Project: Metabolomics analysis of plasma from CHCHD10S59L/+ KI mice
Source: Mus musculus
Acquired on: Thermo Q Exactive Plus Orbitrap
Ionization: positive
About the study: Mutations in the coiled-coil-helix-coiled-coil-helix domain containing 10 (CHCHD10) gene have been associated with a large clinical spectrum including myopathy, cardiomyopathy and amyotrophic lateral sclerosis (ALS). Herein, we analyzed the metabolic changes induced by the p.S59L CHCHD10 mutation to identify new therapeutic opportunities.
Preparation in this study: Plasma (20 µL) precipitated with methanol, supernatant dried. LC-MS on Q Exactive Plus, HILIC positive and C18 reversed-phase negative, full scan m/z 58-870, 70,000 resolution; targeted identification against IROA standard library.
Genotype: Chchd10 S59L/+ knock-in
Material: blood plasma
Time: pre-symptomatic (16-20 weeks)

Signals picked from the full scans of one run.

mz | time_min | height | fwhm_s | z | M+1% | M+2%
808.573 | 1.13 | 4.1e5 | 5 | - | - | -
668.548 | 1.13 | 3.9e5 | 3 | - | - | -
824.570 | 1.13 | 3.9e5 | 4 | - | - | -
574.432 | 1.13 | 3.8e5 | 3 | - | - | -
254.095 | 1.13 | 3.8e5 | 3 | - | - | -
263.201 | 1.13 | 3.5e5 | 6 | - | - | -
782.559 | 1.13 | 3.3e5 | 4 | - | - | -
381.317 | 1.13 | 3.3e5 | 6 | - | - | -
786.591 | 1.13 | 1.7e6 | 4 | - | - | -
347.186 | 1.13 | 1.7e6 | 5 | 1 | 21 | -
365.197 | 1.13 | 1.7e6 | 5 | 1 | 30 | -
733.543 | 1.13 | 1.4e6 | 3 | 1 | 46 | -
375.218 | 1.13 | 1.3e6 | 4 | 1 | 26 | -
771.599 | 1.13 | 9.8e5 | 5 | - | - | -
128.063 | 1.13 | 9.3e5 | 7 | - | - | -
621.313 | 1.13 | 7.4e5 | 3 | 1 | 51 | -
259.243 | 1.13 | 6.9e5 | 4 | - | - | -
329.176 | 1.13 | 6.9e5 | 5 | - | - | -
161.096 | 1.13 | 6.6e5 | 7 | - | - | -
233.118 | 1.13 | 6.1e5 | 7 | - | - | -
633.400 | 1.13 | 6.1e5 | 3 | - | - | -
249.149 | 1.13 | 5.9e5 | 6 | - | - | -
661.558 | 1.13 | 5.5e5 | 3 | - | - | -
810.588 | 1.13 | 5.2e5 | 5 | 1 | 62 | -
339.197 | 1.13 | 5.0e5 | 5 | - | - | -
223.133 | 1.13 | 4.9e5 | 3 | - | - | -
203.144 | 1.13 | 4.7e5 | 6 | - | - | -
273.186 | 1.13 | 4.4e5 | 6 | - | - | -
715.533 | 1.13 | 4.3e5 | 4 | - | - | -
397.348 | 1.13 | 4.2e5 | 5 | - | - | -
273.258 | 1.13 | 4.2e5 | 4 | - | - | -
371.186 | 1.13 | 4.2e5 | 6 | - | - | -
233.154 | 1.13 | 4.2e5 | 6 | - | - | -
239.128 | 1.13 | 4.1e5 | 4 | - | - | -
215.107 | 1.13 | 4.1e5 | 4 | - | - | -
155.086 | 1.13 | 3.9e5 | 5 | - | - | -
207.102 | 1.13 | 3.9e5 | 5 | - | - | -
231.139 | 1.13 | 3.8e5 | 3 | - | - | -
393.229 | 1.13 | 3.7e5 | 3 | - | - | -
731.528 | 1.13 | 3.6e5 | 2 | - | - | -
300.205 | 1.13 | 3.2e5 | 4 | - | - | -
682.366 | 1.13 | 1.7e6 | 3 | 1 | 44 | -
331.191 | 1.13 | 1.6e6 | 5 | 1 | 27 | -
165.091 | 1.13 | 1.6e6 | 5 | - | - | -
576.468 | 1.13 | 8.5e5 | 3 | 1 | 35 | -
638.339 | 1.13 | 8.0e5 | 3 | - | - | -
191.107 | 1.13 | 7.8e5 | 8 | - | - | -
598.485 | 1.13 | 7.2e5 | 3 | - | - | -
626.481 | 1.13 | 6.6e5 | 3 | - | - | -
751.551 | 1.13 | 6.4e5 | 3 | - | - | -
680.483 | 1.13 | 6.1e5 | 3 | - | - | -
183.102 | 1.13 | 5.9e5 | 3 | - | - | -
337.025 | 1.13 | 4.8e5 | 3 | - | - | -
666.534 | 1.13 | 4.6e5 | 3 | - | - | -
241.196 | 1.13 | 4.5e5 | 6 | - | - | -
289.181 | 1.13 | 4.3e5 | 6 | - | - | -
556.438 | 1.13 | 4.2e5 | 3 | - | - | -
173.097 | 1.13 | 4.1e5 | 6 | - | - | -
620.494 | 1.13 | 4.1e5 | 1 | - | - | -
584.469 | 1.13 | 4.0e5 | 2 | - | - | -
285.259 | 1.13 | 3.2e5 | 4 | - | - | -
419.317 | 1.14 | 1.4e6 | 3 | 1 | 35 | -
297.186 | 1.14 | 6.9e5 | 5 | - | - | -
313.181 | 1.14 | 5.5e5 | 5 | - | - | -
363.182 | 1.14 | 5.4e5 | 5 | - | - | -
554.459 | 1.14 | 5.3e5 | 2 | - | - | -
381.192 | 1.14 | 4.9e5 | 5 | - | - | -
371.103 | 1.14 | 4.9e5 | 3 | - | - | -
149.024 | 1.14 | 1.5e6 | 5 | - | - | -
391.285 | 1.14 | 1.2e6 | 3 | 1 | 33 | -
353.233 | 1.14 | 9.7e5 | 5 | - | - | -
383.208 | 1.14 | 7.8e5 | 5 | - | - | -
461.400 | 1.14 | 6.8e5 | 3 | - | - | -
735.556 | 1.14 | 6.2e5 | 5 | - | - | -
606.478 | 1.14 | 5.4e5 | 3 | - | - | -
363.312 | 1.14 | 3.8e5 | 2 | - | - | -
237.113 | 1.14 | 3.5e5 | 5 | - | - | -
439.322 | 1.14 | 3.4e5 | 2 | - | - | -
431.180 | 1.15 | 1.6e6 | 3 | - | - | -
484.307 | 1.15 | 1.4e6 | 3 | - | - | -
544.365 | 1.15 | 1.1e6 | 3 | 1 | 33 | -
307.191 | 1.15 | 6.8e5 | 7 | - | - | -
513.287 | 1.15 | 6.6e5 | 3 | - | - | -
379.249 | 1.15 | 6.6e5 | 5 | - | - | -
177.091 | 1.15 | 6.5e5 | 6 | - | - | -
380.338 | 1.15 | 5.5e5 | 3 | - | - | -
251.128 | 1.15 | 4.6e5 | 6 | - | - | -
365.321 | 1.15 | 5.8e5 | 5 | - | - | -
460.296 | 1.15 | 5.1e5 | 3 | - | - | -
459.342 | 1.15 | 4.1e5 | 3 | - | - | -
367.213 | 1.16 | 1.4e6 | 6 | - | - | -
343.249 | 1.16 | 8.6e5 | 4 | - | - | -
430.289 | 1.16 | 7.6e5 | 2 | - | - | -
193.086 | 1.16 | 5.2e5 | 6 | - | - | -
219.139 | 1.16 | 4.8e5 | 6 | - | - | -
427.307 | 1.16 | 4.5e5 | 3 | - | - | -
399.276 | 1.16 | 3.6e5 | 2 | - | - | -
385.348 | 1.16 | 1.7e6 | 7 | 1 | 37 | -
315.217 | 1.16 | 1.2e6 | 3 | - | - | -
176.107 | 1.16 | 6.6e5 | 2 | - | - | -
339.290 | 1.16 | 6.4e5 | 5 | - | - | -
163.076 | 1.16 | 5.9e5 | 6 | - | - | -
432.184 | 1.16 | 4.5e5 | 3 | - | - | -
403.234 | 1.16 | 3.9e5 | 2 | - | - | -
614.480 | 1.16 | 3.7e5 | 3 | - | - | -
463.379 | 1.17 | 8.9e5 | 3 | - | - | -
187.112 | 1.17 | 8.0e5 | 6 | - | - | -
207.123 | 1.17 | 6.3e5 | 3 | - | - | -
500.303 | 1.17 | 5.4e5 | 3 | - | - | -
395.223 | 1.17 | 4.8e5 | 3 | - | - | -
383.234 | 1.17 | 4.4e5 | 2 | - | - | -
395.244 | 1.17 | 4.2e5 | 3 | - | - | -
694.581 | 1.17 | 4.2e5 | 2 | - | - | -
435.396 | 1.17 | 3.8e5 | 2 | - | - | -
447.349 | 1.17 | 3.7e5 | 1 | - | - | -
127.076 | 1.17 | 2.2e6 | 3 | - | - | -
205.086 | 1.17 | 1.3e6 | 3 | - | - | -
129.070 | 1.17 | 1.1e6 | 7 | - | - | -
327.233 | 1.17 | 9.1e5 | 3 | - | - | -
187.097 | 1.17 | 7.9e5 | 3 | - | - | -
249.113 | 1.17 | 6.3e5 | 4 | - | - | -
105.034 | 1.17 | 5.1e5 | 3 | - | - | -
364.205 | 1.17 | 4.6e5 | 2 | - | - | -
481.260 | 1.17 | 4.6e5 | 3 | - | - | -
449.364 | 1.17 | 4.4e5 | 2 | - | - | -
181.086 | 1.17 | 4.0e5 | 6 | - | - | -
97.029 | 1.17 | 3.7e5 | 2 | - | - | -
311.165 | 1.17 | 3.6e5 | 2 | - | - | -
485.016 | 1.17 | 3.4e5 | 2 | - | - | -
478.463 | 1.18 | 2.1e6 | 2 | 1 | 39 | -
235.133 | 1.18 | 1.5e6 | 2 | - | - | -
424.365 | 1.18 | 8.4e5 | 3 | - | - | -
464.448 | 1.18 | 7.3e5 | 2 | - | - | -
223.170 | 1.18 | 6.8e5 | 4 | - | - | -
326.234 | 1.18 | 6.8e5 | 3 | - | - | -
217.159 | 1.18 | 6.3e5 | 6 | - | - | -
301.181 | 1.18 | 5.3e5 | 3 | - | - | -
251.201 | 1.18 | 4.7e5 | 6 | - | - | -
630.475 | 1.18 | 4.7e5 | 4 | - | - | -
69.070 | 1.18 | 4.5e5 | 2 | - | - | -
516.334 | 1.18 | 2.1e6 | 3 | - | - | -
169.086 | 1.18 | 1.4e6 | 4 | - | - | -
104.063 | 1.18 | 1.3e6 | 3 | - | - | -
103.055 | 1.18 | 1.2e6 | 6 | - | - | -
297.243 | 1.18 | 1.1e6 | 3 | - | - | -
333.171 | 1.18 | 1.1e6 | 4 | - | - | -
221.118 | 1.18 | 9.8e5 | 4 | - | - | -
320.195 | 1.18 | 9.1e5 | 4 | - | - | -
341.212 | 1.18 | 8.0e5 | 3 | - | - | -
543.345 | 1.18 | 7.8e5 | 3 | - | - | -
199.112 | 1.18 | 5.4e5 | 6 | - | - | -
485.576 | 1.18 | 5.0e5 | 2 | - | - | -
187.149 | 1.18 | 4.9e5 | 6 | - | - | -
445.369 | 1.18 | 2.5e6 | 5 | 1 | 38 | -
368.390 | 1.18 | 2.5e6 | 2 | - | - | -
638.517 | 1.18 | 1.4e6 | 2 | - | - | -
217.123 | 1.18 | 1.4e6 | 6 | - | - | -
399.327 | 1.18 | 9.2e5 | 5 | 1 | 34 | -
624.501 | 1.18 | 7.5e5 | 2 | - | - | -
203.107 | 1.18 | 7.4e5 | 3 | - | - | -
129.091 | 1.18 | 7.4e5 | 4 | - | - | -
328.249 | 1.18 | 7.3e5 | 3 | - | - | -
509.505 | 1.18 | 6.3e5 | 2 | - | - | -
280.236 | 1.18 | 6.2e5 | 3 | - | - | -
652.495 | 1.18 | 6.0e5 | 2 | - | - | -
289.217 | 1.18 | 5.7e5 | 2 | - | - | -
281.191 | 1.18 | 5.6e5 | 4 | - | - | -
221.154 | 1.18 | 5.3e5 | 7 | - | - | -
292.228 | 1.18 | 5.1e5 | 2 | - | - | -
396.421 | 1.18 | 4.9e5 | 2 | - | - | -
234.149 | 1.18 | 4.8e5 | 2 | - | - | -
321.244 | 1.18 | 4.6e5 | 3 | - | - | -
201.128 | 1.18 | 4.1e5 | 7 | - | - | -
285.222 | 1.18 | 3.9e5 | 2 | - | - | -
640.495 | 1.18 | 3.8e5 | 4 | - | - | -
145.065 | 1.18 | 3.8e5 | 5 | - | - | -
392.390 | 1.18 | 3.7e5 | 1 | - | - | -
518.312 | 1.19 | 2.2e6 | 5 | 1 | 40 | -
354.374 | 1.19 | 2.1e6 | 2 | 1 | 33 | -
307.227 | 1.19 | 2.1e6 | 2 | - | - | -
325.238 | 1.19 | 1.8e6 | 3 | - | - | -
499.270 | 1.19 | 1.7e6 | 5 | 1 | 32 | -
256.155 | 1.19 | 1.6e6 | 2 | - | - | -
408.239 | 1.19 | 1.4e6 | 3 | - | - | -
384.239 | 1.19 | 1.2e6 | 4 | - | - | -
359.223 | 1.19 | 1.2e6 | 3 | - | - | -
450.432 | 1.19 | 1.1e6 | 2 | - | - | -
366.374 | 1.19 | 1.1e6 | 2 | - | - | -
454.390 | 1.19 | 1.0e6 | 4 | - | - | -
231.160 | 1.19 | 1.0e6 | 3 | - | - | -
116.053 | 1.19 | 9.8e5 | 3 | - | - | -
207.138 | 1.19 | 8.7e5 | 5 | - | - | -
256.228 | 1.19 | 8.2e5 | 2 | - | - | -
206.154 | 1.19 | 7.5e5 | 3 | - | - | -
516.297 | 1.19 | 7.3e5 | 3 | - | - | -
440.230 | 1.19 | 7.1e5 | 3 | - | - | -
436.416 | 1.19 | 5.9e5 | 2 | - | - | -
272.223 | 1.19 | 5.7e5 | 2 | - | - | -
386.210 | 1.19 | 5.7e5 | 2 | - | - | -
164.152 | 1.19 | 5.6e5 | 2 | - | - | -
229.123 | 1.19 | 5.1e5 | 3 | - | - | -
523.247 | 1.19 | 5.0e5 | 3 | - | - | -
568.495 | 1.19 | 4.8e5 | 1 | - | - | -
257.190 | 1.19 | 4.7e5 | 4 | - | - | -
321.207 | 1.19 | 4.5e5 | 3 | - | - | -
399.194 | 1.19 | 4.3e5 | 1 | - | - | -
354.265 | 1.19 | 4.0e5 | 1 | - | - | -
408.385 | 1.19 | 2.4e6 | 2 | - | - | -
211.170 | 1.19 | 2.2e6 | 3 | - | - | -
181.159 | 1.19 | 1.6e6 | 3 | - | - | -
406.369 | 1.19 | 1.3e6 | 4 | - | - | -
400.234 | 1.19 | 9.5e5 | 3 | - | - | -
321.316 | 1.19 | 8.1e5 | 2 | - | - | -
246.106 | 1.19 | 7.2e5 | 2 | - | - | -
199.189 | 1.19 | 7.0e5 | 3 | - | - | -
277.181 | 1.19 | 6.9e5 | 3 | - | - | -
391.213 | 1.19 | 6.0e5 | 5 | - | - | -
382.405 | 1.19 | 5.2e5 | 2 | - | - | -
488.214 | 1.19 | 4.6e5 | 2 | - | - | -
110.105 | 1.20 | 2.1e6 | 1 | - | - | -
298.311 | 1.20 | 2.0e6 | 2 | - | - | -
548.541 | 1.20 | 9.0e5 | 3 | - | - | -
619.616 | 1.20 | 2.4e6 | 2 | 1 | 36 | -
507.273 | 1.20 | 1.0e6 | 4 | - | - | -
245.175 | 1.20 | 8.3e5 | 3 | - | - | -
392.244 | 1.20 | 7.6e5 | 3 | - | - | -
242.176 | 1.20 | 7.3e5 | 3 | - | - | -
71.086 | 1.20 | 7.1e5 | 2 | - | - | -
237.185 | 1.20 | 6.1e5 | 3 | - | - | -
613.353 | 1.20 | 5.6e5 | 1 | - | - | -
69.070 | 1.21 | 1.6e6 | 2 | - | - | -
369.183 | 1.21 | 1.4e6 | 2 | - | - | -
214.181 | 1.21 | 1.3e6 | 3 | - | - | -
409.388 | 1.21 | 9.1e5 | 2 | - | - | -
326.342 | 1.21 | 8.7e5 | 2 | - | - | -
227.165 | 1.21 | 8.4e5 | 2 | - | - | -
95.050 | 1.21 | 8.0e5 | 1 | - | - | -
296.295 | 1.21 | 7.2e5 | 2 | - | - | -
209.173 | 1.21 | 7.1e5 | 3 | - | - | -
59.037 | 1.21 | 1.1e6 | 4 | - | - | -
113.060 | 1.21 | 6.2e5 | 2 | - | - | -
281.907 | 1.21 | 5.3e5 | 1 | - | - | -
382.369 | 1.21 | 4.9e5 | 1 | - | - | -
97.065 | 1.22 | 2.2e6 | 2 | - | - | -
240.233 | 1.22 | 1.9e6 | 3 | - | - | -
72.045 | 1.22 | 1.7e6 | 1 | - | - | -
715.585 | 1.22 | 1.5e6 | 2 | - | - | -
398.242 | 1.22 | 1.1e6 | 2 | - | - | -
237.149 | 1.22 | 9.3e5 | 5 | - | - | -
199.133 | 1.22 | 7.2e5 | 2 | - | - | -
163.112 | 1.22 | 2.4e6 | 5 | - | - | -
336.327 | 1.22 | 2.2e6 | 4 | - | - | -
270.280 | 1.22 | 2.0e6 | 4 | - | - | -
86.061 | 1.22 | 1.7e6 | 3 | - | - | -
180.139 | 1.22 | 1.6e6 | 2 | - | - | -
96.090 | 1.22 | 1.4e6 | 4 | - | - | -
520.510 | 1.22 | 1.3e6 | 3 | - | - | -
186.113 | 1.22 | 1.2e6 | 4 | - | - | -
255.159 | 1.22 | 1.1e6 | 3 | - | - | -
148.120 | 1.22 | 1.0e6 | 4 | - | - | -
133.065 | 1.22 | 1.0e6 | 4 | - | - | -
337.331 | 1.22 | 1.0e6 | 2 | - | - | -
69.034 | 1.22 | 9.4e5 | 3 | - | - | -
144.102 | 1.22 | 8.8e5 | 5 | - | - | -
426.359 | 1.22 | 8.1e5 | 5 | - | - | -
348.254 | 1.22 | 7.4e5 | 2 | - | - | -
687.553 | 1.22 | 7.1e5 | 2 | - | - | -
131.086 | 1.22 | 2.3e6 | 11 | - | - | -
85.066 | 1.22 | 2.2e6 | 4 | - | - | -
100.076 | 1.22 | 2.1e6 | 4 | - | - | -
110.097 | 1.22 | 2.1e6 | 2 | - | - | -
657.507 | 1.22 | 2.0e6 | 2 | 1 | 53 | -
194.115 | 1.22 | 1.6e6 | 2 | - | - | -
330.265 | 1.22 | 1.5e6 | 5 | - | - | -
424.380 | 1.22 | 1.5e6 | 3 | - | - | -
368.244 | 1.22 | 1.2e6 | 6 | - | - | -
366.338 | 1.22 | 1.2e6 | 2 | - | - | -
249.170 | 1.22 | 1.1e6 | 5 | - | - | -
380.353 | 1.22 | 1.1e6 | 4 | - | - | -
468.390 | 1.22 | 1.1e6 | 2 | - | - | -
356.317 | 1.22 | 1.1e6 | 2 | - | - | -
140.107 | 1.22 | 8.8e5 | 4 | - | - | -
422.364 | 1.22 | 8.4e5 | 2 | - | - | -
417.337 | 1.22 | 8.4e5 | 4 | - | - | -
586.526 | 1.22 | 8.1e5 | 2 | - | - | -
667.601 | 1.22 | 7.9e5 | 2 | - | - | -
306.243 | 1.22 | 7.0e5 | 6 | - | - | -
217.144 | 1.22 | 7.0e5 | 2 | - | - | -
77.039 | 1.22 | 6.9e5 | 1 | - | - | -
325.322 | 1.22 | 6.7e5 | 3 | - | - | -
69.071 | 1.23 | 2.4e6 | 3 | - | - | -
83.050 | 1.23 | 2.2e6 | 3 | - | - | -
354.338 | 1.23 | 2.1e6 | 3 | - | - | -
211.145 | 1.23 | 2.0e6 | 3 | - | - | -
59.037 | 1.23 | 2.0e6 | 2 | - | - | -
370.333 | 1.23 | 1.7e6 | 3 | - | - | -
168.102 | 1.23 | 1.5e6 | 2 | - | - | -
228.160 | 1.23 | 1.3e6 | 3 | - | - | -
100.113 | 1.23 | 1.2e6 | 4 | - | - | -
103.055 | 1.23 | 1.1e6 | 4 | - | - | -
134.097 | 1.23 | 1.1e6 | 2 | - | - | -
167.143 | 1.23 | 1.0e6 | 5 | - | - | -
112.076 | 1.23 | 1.0e6 | 4 | - | - | -
351.254 | 1.23 | 8.3e5 | 4 | - | - | -
309.207 | 1.23 | 7.8e5 | 8 | - | - | -
150.092 | 1.23 | 5.8e5 | 2 | - | - | -
211.157 | 1.23 | 2.3e6 | 3 | - | - | -
297.290 | 1.23 | 2.2e6 | 3 | - | - | -
716.452 | 1.23 | 2.2e6 | 2 | - | - | -
181.123 | 1.23 | 2.0e6 | 4 | - | - | -
367.249 | 1.23 | 1.4e6 | 3 | - | - | -
201.168 | 1.23 | 1.4e6 | 4 | - | - | -
432.239 | 1.23 | 1.3e6 | 3 | - | - | -
144.139 | 1.23 | 1.3e6 | 3 | - | - | -
511.521 | 1.23 | 1.1e6 | 3 | - | - | -
353.270 | 1.23 | 1.1e6 | 4 | - | - | -
71.086 | 1.23 | 1.0e6 | 4 | - | - | -
99.081 | 1.23 | 1.0e6 | 3 | - | - | -
154.099 | 1.23 | 9.5e5 | 3 | - | - | -
338.307 | 1.23 | 8.4e5 | 2 | - | - | -
113.097 | 1.23 | 7.9e5 | 2 | - | - | -
99.045 | 1.23 | 7.4e5 | 6 | - | - | -
132.081 | 1.24 | 2.0e6 | 3 | - | - | -
65.039 | 1.24 | 1.8e6 | 2 | - | - | -
585.522 | 1.24 | 1.7e6 | 2 | - | - | -
326.306 | 1.24 | 1.7e6 | 3 | - | - | -
177.128 | 1.24 | 1.6e6 | 9 | - | - | -
361.307 | 1.24 | 1.1e6 | 3 | - | - | -
211.153 | 1.24 | 1.0e6 | 3 | - | - | -
85.029 | 1.24 | 8.4e5 | 6 | - | - | -
331.131 | 1.24 | 7.5e5 | 3 | - | - | -
267.232 | 1.24 | 6.6e5 | 4 | - | - | -
183.158 | 1.24 | 2.0e6 | 3 | - | - | -
159.117 | 1.24 | 1.5e6 | 3 | - | - | -
151.076 | 1.24 | 1.3e6 | 4 | - | - | -
202.144 | 1.24 | 1.2e6 | 2 | - | - | -
366.301 | 1.24 | 1.1e6 | 4 | - | - | -
368.317 | 1.24 | 9.7e5 | 7 | - | - | -
106.066 | 1.24 | 9.5e5 | 4 | - | - | -
80.050 | 1.25 | 2.0e6 | 3 | - | - | -
609.522 | 1.25 | 1.6e6 | 4 | - | - | -
208.134 | 1.25 | 1.3e6 | 4 | - | - | -
126.092 | 1.25 | 1.1e6 | 4 | - | - | -
308.296 | 1.25 | 1.0e6 | 3 | - | - | -
224.202 | 1.25 | 9.8e5 | 5 | - | - | -
194.126 | 1.25 | 8.1e5 | 3 | - | - | -
72.045 | 1.25 | 1.7e6 | 1 | - | - | -
165.164 | 1.25 | 1.5e6 | 4 | - | - | -
151.149 | 1.25 | 1.0e6 | 4 | - | - | -
373.202 | 1.25 | 1.0e6 | 4 | - | - | -
350.306 | 1.25 | 9.5e5 | 5 | - | - | -
225.197 | 1.25 | 8.9e5 | 3 | - | - | -
72.285 | 1.25 | 8.3e5 | 2 | - | - | -
334.215 | 1.25 | 8.2e5 | 2 | - | - | -
249.222 | 1.25 | 7.4e5 | 6 | - | - | -
371.187 | 1.25 | 6.1e5 | 5 | - | - | -
333.301 | 1.26 | 2.4e6 | 3 | - | - | -
253.253 | 1.26 | 1.6e6 | 3 | - | - | -
71.086 | 1.26 | 1.2e6 | 2 | - | - | -
389.198 | 1.26 | 9.9e5 | 7 | - | - | -
348.254 | 1.26 | 5.3e5 | 4 | - | - | -
320.257 | 1.26 | 2.2e6 | 3 | - | - | -
459.279 | 1.26 | 1.7e6 | 2 | - | - | -
322.275 | 1.26 | 1.4e6 | 3 | - | - | -
154.099 | 1.26 | 8.7e5 | 2 | - | - | -
512.417 | 1.26 | 7.9e5 | 2 | - | - | -
422.218 | 1.26 | 7.0e5 | 2 | - | - | -
326.270 | 1.26 | 6.6e5 | 3 | - | - | -
369.265 | 1.26 | 5.4e5 | 2 | - | - | -
252.079 | 1.26 | 2.0e6 | 3 | - | - | -
300.254 | 1.26 | 1.1e6 | 3 | - | - | -
219.211 | 1.26 | 9.8e5 | 3 | - | - | -
319.285 | 1.26 | 9.6e5 | 3 | - | - | -
102.038 | 1.26 | 8.7e5 | 2 | - | - | -
682.447 | 1.26 | 8.4e5 | 1 | - | - | -
335.186 | 1.26 | 7.0e5 | 2 | - | - | -
593.526 | 1.26 | 6.3e5 | 2 | - | - | -
229.144 | 1.26 | 4.6e5 | 2 | - | - | -
414.323 | 1.27 | 1.3e6 | 3 | - | - | -
247.206 | 1.27 | 1.0e6 | 4 | - | - | -
121.065 | 1.27 | 9.9e5 | 14 | - | - | -
267.160 | 1.27 | 9.0e5 | 4 | - | - | -
264.233 | 1.27 | 8.5e5 | 2 | - | - | -
558.374 | 1.27 | 7.3e5 | 2 | - | - | -
382.333 | 1.27 | 7.1e5 | 4 | - | - | -
316.225 | 1.27 | 7.0e5 | 1 | - | - | -
408.172 | 1.27 | 5.9e5 | 2 | - | - | -
238.217 | 1.27 | 5.6e5 | 2 | - | - | -
572.353 | 1.27 | 1.3e6 | 2 | - | - | -
224.084 | 1.27 | 1.2e6 | 5 | - | - | -
253.144 | 1.27 | 1.1e6 | 5 | - | - | -
408.370 | 1.27 | 1.0e6 | 3 | - | - | -
327.302 | 1.27 | 9.6e5 | 3 | - | - | -
74.061 | 1.27 | 8.6e5 | 3 | - | - | -
591.512 | 1.27 | 7.4e5 | 2 | - | - | -
424.234 | 1.27 | 7.2e5 | 9 | - | - | -
236.094 | 1.27 | 6.6e5 | 2 | - | - | -
322.159 | 1.28 | 2.2e6 | 3 | 1 | 28 | -
253.217 | 1.28 | 1.9e6 | 3 | - | - | -
378.162 | 1.28 | 1.2e6 | 2 | - | - | -
